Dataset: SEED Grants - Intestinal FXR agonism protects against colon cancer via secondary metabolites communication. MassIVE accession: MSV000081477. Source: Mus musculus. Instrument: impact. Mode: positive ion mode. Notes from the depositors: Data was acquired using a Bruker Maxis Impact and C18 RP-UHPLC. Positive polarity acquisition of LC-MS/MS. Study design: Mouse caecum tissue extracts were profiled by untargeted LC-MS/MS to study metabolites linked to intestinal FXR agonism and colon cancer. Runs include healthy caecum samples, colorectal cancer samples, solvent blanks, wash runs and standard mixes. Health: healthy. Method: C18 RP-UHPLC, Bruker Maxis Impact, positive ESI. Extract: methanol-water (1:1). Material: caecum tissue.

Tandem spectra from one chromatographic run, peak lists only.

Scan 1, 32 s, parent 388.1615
223.082 [100] / 153.041 [54] / 120.081 [11] / 224.087 [10] / 220.115 [4] / 154.027 [4] / 221.123 [4] / 166.086 [4] / 179.055 [4]

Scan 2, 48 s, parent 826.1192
622.029 [100] / 188.071 [30] / 623.033 [13] / 205.097 [8] / 189.073 [4]

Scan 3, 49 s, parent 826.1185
622.028 [100] / 188.071 [32] / 623.032 [15] / 205.096 [9] / 189.073 [4]

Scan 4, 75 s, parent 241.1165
134.095 [100] / 135.100 [32] / 167.087 [14] / 120.080 [13] / 127.090 [10] / 123.063 [9] / 84.081 [8] / 163.084 [7] / 117.069 [7] / 132.070 [7] / 181.099 [7] / 175.118 [6] / 216.980 [6] / 162.036 [6] / 140.996 [6] / 136.092 [6] / 188.925 [6] / 182.120 [5]

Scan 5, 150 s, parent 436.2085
162.092 [100] / 112.114 [29] / 275.174 [29] / 323.125 [14] / 204.138 [13] / 163.092 [10] / 121.065 [9] / 247.174 [6] / 301.073 [6] / 208.102 [6] / 136.077 [5] / 200.072 [5] / 134.060 [5] / 182.078 [5] / 160.065 [4] / 324.126 [4] / 110.072 [4] / 327.144 [4] / 147.043 [4] / 164.095 [4] / 120.078 [4] / 211.074 [4] / 199.113 [4] / 177.101 [4] / 305.135 [4] / 201.103 [3] / 162.133 [3] / 279.089 [3] / 119.047 [3]

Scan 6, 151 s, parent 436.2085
162.092 [100] / 112.115 [17] / 275.177 [15] / 323.127 [12] / 163.098 [10] / 204.141 [9] / 120.079 [8] / 301.080 [7] / 156.079 [6] / 324.119 [6] / 183.073 [5] / 136.070 [5] / 241.118 [5] / 107.047 [5] / 249.105 [5] / 146.067 [5] / 189.071 [5] / 200.067 [4] / 161.089 [4] / 219.999 [4] / 269.091 [4] / 204.045 [4] / 254.934 [4] / 251.178 [4] / 276.173 [4] / 336.155 [4] / 180.138 [4] / 141.137 [3] / 233.025 [3] / 265.121 [3] / 320.156 [3] / 116.067 [3] / 165.008 [3] / 233.119 [3] / 398.106 [3] / 84.078 [3]

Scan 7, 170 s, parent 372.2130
112.112 [100] / 110.070 [72] / 98.097 [55] / 211.178 [42] / 370.232 [38] / 324.230 [32] / 156.076 [29] / 120.081 [16] / 273.138 [13] / 113.116 [13] / 325.235 [13] / 99.099 [11] / 136.076 [11] / 111.074 [10] / 154.005 [9] / 194.045 [8] / 251.117 [8] / 116.962 [8] / 364.152 [8] / 306.215 [8] / 242.117 [8] / 219.909 [8] / 332.707 [8] / 212.185 [8] / 87.100 [7] / 180.078 [7] / 230.128 [7] / 240.210 [7] / 174.055 [7] / 239.172 [7] / 113.083 [7] / 180.116 [7] / 197.124 [7] / 214.069 [7] / 270.189 [7] / 213.085 [7]

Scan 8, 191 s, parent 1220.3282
408.055 [100] / 536.105 [91] / 554.109 [72] / 1218.316 [51] / 552.097 [44] / 1038.242 [38] / 1220.331 [38] / 714.146 [36] / 876.201 [34] / 537.102 [29] / 409.052 [25] / 410.064 [24] / 392.059 [23] / 877.201 [22] / 145.048 [21] / 555.113 [20] / 1039.258 [17] / 698.154 [17] / 213.054 [15] / 1040.246 [13] / 204.089 [12] / 518.085 [11] / 716.138 [11] / 1056.261 [11] / 409.085 [11] / 716.184 [10] / 1201.328 [10] / 374.045 [10] / 393.063 [9] / 183.087 [9] / 1200.315 [9] / 212.059 [9] / 570.104 [9] / 1058.842 [9] / 407.023 [9] / 878.205 [9]

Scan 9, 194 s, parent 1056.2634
408.053 [100] / 1056.262 [65] / 409.055 [25] / 552.096 [21] / 876.203 [20] / 894.211 [19] / 714.150 [18] / 410.062 [8] / 553.100 [8] / 895.217 [7] / 390.047 [7] / 877.199 [7] / 715.151 [7] / 896.221 [6] / 570.102 [6] / 348.085 [5] / 392.059 [5] / 1038.252 [4] / 554.107 [4] / 1039.245 [3] / 1040.258 [3]

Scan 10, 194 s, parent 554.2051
183.101 [100] / 184.105 [18] / 182.097 [14] / 348.087 [13] / 408.060 [7] / 390.039 [6] / 216.980 [5] / 349.092 [5] / 119.085 [4] / 120.081 [4] / 392.052 [3] / 130.087 [3]

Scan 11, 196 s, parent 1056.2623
408.054 [100] / 1056.261 [52] / 392.056 [23] / 409.057 [22] / 552.099 [22] / 410.067 [19] / 714.149 [18] / 894.217 [14] / 876.203 [13] / 554.110 [11] / 145.048 [11] / 390.045 [10] / 877.208 [10] / 536.095 [8] / 553.105 [8] / 715.154 [7] / 213.054 [7] / 895.212 [7] / 348.088 [5] / 1038.245 [5] / 391.050 [5] / 127.041 [4] / 570.112 [4] / 896.231 [3] / 358.076 [3] / 411.070 [3] / 393.061 [3] / 716.158 [3]

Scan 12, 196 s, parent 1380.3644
714.147 [100] / 876.200 [60] / 1380.372 [39] / 1038.254 [31] / 715.151 [26] / 877.203 [23] / 552.091 [18] / 390.043 [14] / 1200.311 [13] / 534.083 [12] / 1039.269 [11] / 716.154 [8] / 878.201 [7] / 408.053 [7] / 1363.358 [6] / 553.105 [5] / 1362.371 [5] / 535.093 [5] / 1201.311 [5] / 391.041 [4] / 145.049 [4] / 696.139 [4] / 858.194 [4] / 697.136 [3] / 859.189 [3] / 348.082 [3]

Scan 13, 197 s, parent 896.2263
408.054 [100] / 896.227 [39] / 734.173 [33] / 409.057 [24] / 552.095 [18] / 894.211 [13] / 348.085 [12] / 390.047 [10] / 735.181 [10] / 410.061 [9] / 732.161 [9] / 392.062 [8] / 553.104 [5] / 736.176 [5] / 714.156 [5] / 374.070 [4] / 733.155 [3] / 349.096 [3]

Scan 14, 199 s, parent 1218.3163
714.148 [100] / 1218.316 [54] / 876.201 [54] / 715.152 [31] / 390.042 [25] / 552.096 [24] / 534.084 [19] / 877.206 [19] / 1038.253 [17] / 408.053 [12] / 716.148 [8] / 1039.257 [7] / 878.207 [7] / 535.089 [6] / 553.097 [6] / 1200.300 [6] / 391.047 [5] / 1040.261 [4] / 696.141 [4] / 1201.313 [3]

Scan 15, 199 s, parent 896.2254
408.053 [100] / 896.222 [31] / 392.060 [27] / 732.158 [21] / 734.169 [19] / 552.096 [19] / 409.062 [17] / 390.042 [15] / 735.168 [12] / 894.201 [11] / 410.069 [10] / 348.093 [9] / 553.087 [8] / 733.164 [7] / 714.148 [7] / 393.058 [7] / 570.111 [6] / 736.180 [6] / 374.062 [5] / 554.103 [4] / 256.131 [4] / 818.314 [4] / 183.088 [3] / 347.174 [3] / 882.759 [3] / 518.096 [3] / 458.156 [3] / 209.095 [3] / 97.030 [3] / 811.665 [3] / 520.183 [3] / 214.088 [3] / 374.102 [3] / 376.096 [3]

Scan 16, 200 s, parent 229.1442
213.114 [100] / 196.112 [69] / 214.119 [54] / 197.118 [42] / 184.112 [23] / 212.106 [21] / 185.117 [9] / 169.089 [7] / 215.123 [7] / 198.123 [5] / 183.080 [5] / 182.094 [5]

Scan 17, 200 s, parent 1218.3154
714.149 [100] / 876.204 [56] / 1218.319 [43] / 715.151 [39] / 534.083 [35] / 390.042 [31] / 552.100 [29] / 877.200 [19] / 1038.245 [19] / 408.056 [16] / 553.104 [13] / 716.149 [11] / 1200.312 [9] / 878.203 [9] / 1039.257 [8] / 409.053 [7] / 392.061 [6] / 554.103 [6] / 696.135 [5] / 535.085 [5] / 717.151 [4] / 536.090 [4] / 1201.301 [3] / 858.224 [3]

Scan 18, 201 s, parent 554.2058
183.101 [100] / 184.106 [15] / 182.097 [14] / 390.043 [13] / 348.085 [6] / 408.058 [5] / 374.063 [4] / 349.086 [4] / 288.115 [4]

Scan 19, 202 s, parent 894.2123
408.053 [100] / 894.212 [32] / 552.096 [24] / 390.043 [21] / 714.149 [18] / 348.087 [17] / 409.057 [16] / 734.174 [11] / 374.063 [9] / 876.200 [7] / 553.100 [6] / 732.162 [6] / 715.150 [4] / 410.055 [4] / 391.047 [4] / 554.105 [3]

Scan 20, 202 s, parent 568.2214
197.118 [100] / 198.122 [12] / 196.111 [12]

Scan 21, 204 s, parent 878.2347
536.118 [100] / 698.171 [98] / 878.231 [76] / 537.122 [33] / 699.173 [23] / 392.070 [21] / 860.222 [16] / 374.066 [15] / 680.158 [8] / 700.176 [6] / 861.220 [5] / 393.075 [5] / 538.132 [4] / 225.099 [4] / 197.122 [4] / 610.651 [3] / 862.240 [3] / 195.068 [3] / 480.192 [3] / 554.123 [3] / 390.038 [3]

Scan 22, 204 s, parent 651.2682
303.133 [100] / 321.144 [96] / 140.072 [19] / 261.122 [18] / 287.138 [16] / 197.118 [15] / 589.269 [14] / 449.196 [13] / 431.179 [13] / 274.114 [12] / 367.082 [11] / 323.154 [10] / 448.187 [10] / 238.096 [10] / 255.138 [10] / 391.038 [9] / 183.086 [9] / 229.121 [9] / 282.157 [9] / 378.103 [9] / 472.141 [9] / 322.149 [9] / 424.700 [9] / 259.132 [9] / 631.256 [8] / 118.066 [8] / 211.086 [8] / 384.136 [8] / 170.058 [8] / 398.120 [8] / 258.114 [8] / 487.053 [8] / 201.122 [8] / 427.415 [8] / 630.208 [8] / 146.057 [7]

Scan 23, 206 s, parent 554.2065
183.102 [100] / 392.076 [29] / 348.087 [16] / 374.067 [13] / 184.105 [8] / 408.055 [8] / 182.098 [7] / 393.083 [5] / 552.096 [4]

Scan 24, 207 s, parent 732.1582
408.054 [100] / 348.088 [41] / 374.066 [20] / 409.055 [19] / 390.044 [14] / 732.157 [14] / 197.120 [11] / 552.098 [7] / 349.090 [7] / 375.064 [5] / 391.042 [4] / 183.104 [3] / 410.052 [3] / 545.303 [3]

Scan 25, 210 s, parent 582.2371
211.134 [100] / 212.137 [18] / 210.127 [10]

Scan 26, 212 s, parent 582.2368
211.134 [100] / 212.138 [16] / 210.128 [11] / 197.118 [5]

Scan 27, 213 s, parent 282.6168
197.118 [100] / 183.102 [85] / 198.122 [26] / 182.096 [17] / 196.110 [13] / 99.062 [11] / 184.107 [10] / 200.103 [9] / 98.057 [6] / 81.070 [6] / 210.104 [5] / 225.096 [5] / 120.043 [5] / 212.137 [5] / 146.058 [5] / 130.064 [4] / 186.090 [4] / 181.094 [4] / 171.068 [4] / 154.063 [4] / 191.116 [4] / 195.104 [4] / 125.010 [4] / 129.070 [3] / 177.078 [3] / 167.082 [3] / 215.127 [3] / 80.065 [3] / 95.085 [3]

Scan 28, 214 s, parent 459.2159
166.086 [100] / 185.106 [44] / 274.090 [34] / 334.114 [16] / 348.086 [14] / 168.084 [13] / 144.081 [10] / 374.062 [10] / 112.113 [8] / 213.101 [7] / 167.091 [7] / 186.106 [7] / 326.181 [6] / 120.082 [5] / 157.105 [5] / 255.144 [5] / 442.189 [5] / 197.121 [5] / 275.122 [5] / 392.183 [5] / 169.081 [5] / 227.159 [5] / 275.094 [5] / 207.068 [5] / 298.195 [5] / 340.155 [5] / 312.136 [5] / 375.070 [5] / 408.046 [5] / 349.093 [4] / 175.075 [4] / 440.383 [4] / 221.132 [4] / 199.089 [4] / 409.054 [4] / 263.139 [4]

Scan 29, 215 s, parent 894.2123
408.054 [100] / 552.095 [64] / 714.148 [61] / 894.211 [43] / 390.043 [36] / 374.067 [24] / 409.059 [23] / 553.098 [16] / 715.153 [15] / 348.089 [14] / 696.135 [12] / 876.204 [8] / 410.056 [7] / 716.145 [7] / 375.069 [6] / 391.047 [5] / 554.095 [4] / 697.152 [4] / 570.106 [4] / 698.140 [3] / 877.207 [3]

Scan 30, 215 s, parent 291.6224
197.119 [100] / 211.131 [31] / 106.071 [23] / 214.120 [19] / 198.122 [19] / 196.111 [18] / 183.107 [17] / 212.137 [12] / 184.111 [8] / 212.104 [7] / 99.062 [7] / 177.079 [7] / 195.105 [6] / 107.077 [6] / 209.123 [5] / 229.150 [5] / 145.050 [4] / 213.140 [4] / 132.080 [4] / 172.076 [4] / 131.072 [4] / 120.044 [4] / 190.093 [4] / 171.083 [3] / 182.100 [3] / 209.084 [3] / 185.089 [3] / 102.092 [3] / 200.106 [3] / 170.095 [3]

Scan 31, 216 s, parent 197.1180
197.118 [100] / 182.096 [63] / 155.083 [46] / 181.088 [40] / 166.071 [13] / 154.075 [13] / 195.103 [12] / 142.078 [5] / 180.080 [5] / 156.085 [5] / 155.114 [4] / 168.097 [3] / 178.994 [3] / 152.060 [3] / 150.045 [3] / 117.071 [3] / 170.090 [3] / 194.101 [3] / 131.001 [3] / 138.078 [3] / 95.021 [3] / 183.105 [3] / 124.993 [3] / 152.968 [3]

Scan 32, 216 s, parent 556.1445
556.144 [100] / 374.066 [72] / 392.076 [71] / 348.085 [46] / 554.130 [23] / 375.068 [18] / 393.079 [16] / 349.091 [9] / 536.121 [5] / 434.086 [4] / 494.108 [4] / 537.121 [2]

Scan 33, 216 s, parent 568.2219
197.118 [100] / 198.121 [15] / 196.112 [10]

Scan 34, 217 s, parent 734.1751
390.043 [100] / 734.175 [39] / 408.054 [39] / 391.046 [22] / 534.083 [21] / 552.095 [21] / 348.087 [14] / 374.066 [13] / 409.057 [7] / 392.046 [7] / 535.089 [6] / 553.100 [6] / 375.067 [3]

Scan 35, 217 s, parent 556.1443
374.066 [100] / 556.143 [69] / 554.130 [68] / 392.076 [58] / 348.087 [36] / 393.079 [20] / 375.067 [20] / 494.102 [12] / 349.091 [10] / 536.117 [9] / 434.084 [8] / 495.111 [6] / 376.071 [5] / 537.129 [4] / 435.088 [4] / 183.104 [3] / 120.081 [3]

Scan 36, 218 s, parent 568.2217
197.118 [100] / 198.122 [14] / 196.113 [10]

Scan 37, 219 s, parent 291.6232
197.118 [100] / 211.134 [34] / 198.124 [15] / 196.075 [12] / 210.123 [11] / 229.144 [11] / 183.102 [11] / 196.111 [10] / 207.135 [9] / 213.142 [8] / 115.053 [8] / 199.099 [8] / 164.985 [7] / 145.052 [7] / 157.088 [7] / 177.089 [7] / 247.191 [7] / 98.057 [7] / 217.045 [7] / 105.071 [6] / 172.954 [6] / 134.100 [6] / 93.069 [6] / 154.992 [6] / 182.091 [5] / 214.168 [5] / 185.103 [5] / 158.064 [5] / 129.062 [5] / 183.123 [5] / 161.094 [5] / 189.071 [5] / 171.086 [5] / 177.038 [5] / 209.117 [5] / 224.111 [5]

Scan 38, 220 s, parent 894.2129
552.097 [100] / 714.150 [70] / 894.211 [69] / 390.043 [54] / 553.099 [34] / 715.154 [25] / 408.054 [14] / 876.196 [14] / 716.149 [11] / 877.194 [10] / 534.084 [10] / 554.097 [9] / 391.045 [7] / 374.062 [7] / 696.135 [5] / 535.090 [5] / 570.100 [4] / 409.056 [4] / 375.081 [3]

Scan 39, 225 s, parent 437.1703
378.098 [100] / 420.153 [39] / 379.096 [24] / 348.087 [16] / 335.121 [15] / 421.145 [15] / 437.176 [12] / 180.101 [11] / 197.115 [11] / 145.100 [10] / 435.202 [10] / 191.078 [10] / 327.197 [10] / 225.087 [9] / 219.123 [9] / 154.112 [9] / 319.051 [9] / 363.163 [9] / 130.054 [8] / 366.097 [8] / 360.659 [8] / 220.099 [8] / 211.135 [8] / 336.103 [8] / 367.096 [8] / 131.087 [8] / 262.074 [8] / 285.118 [8] / 318.055 [8] / 278.207 [7] / 435.228 [7] / 390.132 [7] / 183.105 [7] / 349.071 [7] / 158.999 [7] / 232.052 [7]

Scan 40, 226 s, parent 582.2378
211.134 [100] / 212.137 [15] / 210.127 [11]
